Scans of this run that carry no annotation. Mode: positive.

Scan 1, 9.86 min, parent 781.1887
123.041   10
137.059   5
197.083   4
209.085   3
235.130   4
255.122   4
269.136   5
285.125   3
295.147   4
299.060   5
311.142   3
329.161   5
355.070   10
356.071   5
357.071   8
358.065   3
369.189   4
381.185   4
385.184   3
407.243   3
779.322   3
781.190   100

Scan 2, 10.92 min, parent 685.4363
123.042   2
137.057   2
179.069   2
181.087   2
195.101   2
197.080   3
211.094   2
235.131   2
237.109   4
239.089   2
251.125   2
253.106   1
295.155   2
311.149   2
325.161   2
329.159   2
337.161   1
367.173   2
381.182   2
383.203   2
385.181   2
685.438   100

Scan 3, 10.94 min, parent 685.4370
123.042   2
137.058   2
177.087   1
179.066   2
181.084   1
193.084   1
195.099   2
197.078   3
209.080   2
211.095   1
216.924   2
237.112   2
253.104   1
255.121   1
295.152   1
309.169   1
311.148   1
325.164   2
329.154   1
369.188   1
381.189   2
685.436   100

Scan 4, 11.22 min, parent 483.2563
123.042   53
137.057   28
163.073   25
177.091   17
179.070   42
181.083   66
193.083   29
195.101   48
209.078   50
209.115   24
221.117   20
223.092   20
235.129   25
237.110   100
251.125   17
267.122   17
279.157   17
295.152   58
351.178   29
481.245   20
481.278   28
483.257   25

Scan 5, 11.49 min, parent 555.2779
90.978   29
123.043   85
137.058   67
158.964   44
179.071   32
181.085   100
193.082   47
195.101   73
197.078   27
209.080   43
211.095   28
223.095   38
237.108   51
251.127   34
267.120   28
293.135   32
295.152   53
309.169   28
311.146   26
425.213   28
552.634   33
553.304   35

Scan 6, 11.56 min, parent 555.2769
123.042   100
137.058   24
158.964   44
179.068   28
181.084   73
195.101   53
197.079   60
209.079   36
216.923   31
223.095   22
226.954   30
235.132   38
237.113   56
251.129   38
293.134   24
295.152   53
307.152   30
311.146   30
367.206   34
552.630   36
553.270   36
555.278   37

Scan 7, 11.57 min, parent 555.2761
123.043   76
137.058   63
177.091   40
179.067   35
181.085   73
193.082   35
195.100   79
197.080   43
209.077   33
216.919   33
221.116   29
223.093   35
226.951   36
235.131   33
237.111   100
251.126   64
293.174   28
295.152   95
311.146   40
325.161   29
553.287   33
555.283   37

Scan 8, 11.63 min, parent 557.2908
90.978   42
123.043   100
137.058   43
158.965   35
179.071   40
181.083   48
183.064   29
193.083   43
195.100   55
197.077   39
209.081   56
216.924   30
223.093   42
226.949   40
237.110   96
253.145   43
255.121   32
295.150   75
309.168   38
311.147   44
555.274   39
557.290   31

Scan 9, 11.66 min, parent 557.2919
123.042   100
158.964   33
179.069   29
181.085   73
195.099   61
197.080   48
209.075   28
216.921   30
223.100   25
226.954   26
235.130   28
237.112   84
251.126   37
267.121   32
293.137   28
295.155   53
309.165   26
311.152   40
351.176   43
365.199   24
555.273   47
555.304   58

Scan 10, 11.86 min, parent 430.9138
90.977   59
123.041   21
137.057   7
139.070   8
156.986   7
158.964   100
181.085   11
193.081   11
197.080   8
209.079   8
211.092   9
223.093   8
226.951   23
237.115   8
295.118   12
299.172   8
365.159   9
367.177   7
371.142   6
428.228   6
429.263   11
429.322   9

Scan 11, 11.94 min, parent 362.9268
90.978   100
121.064   10
123.041   11
158.964   47
179.072   13
191.068   12
193.082   29
195.099   10
223.095   11
226.953   17
227.027   8
235.097   9
237.112   11
249.184   8
275.164   9
277.137   9
295.115   11
305.137   19
307.116   14
307.153   21
361.151   15
361.265   10

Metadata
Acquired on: maXis
Run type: blank
Study: SD Zoo - Rhino serum - 2020
Tags: Rhino, serum metabolome
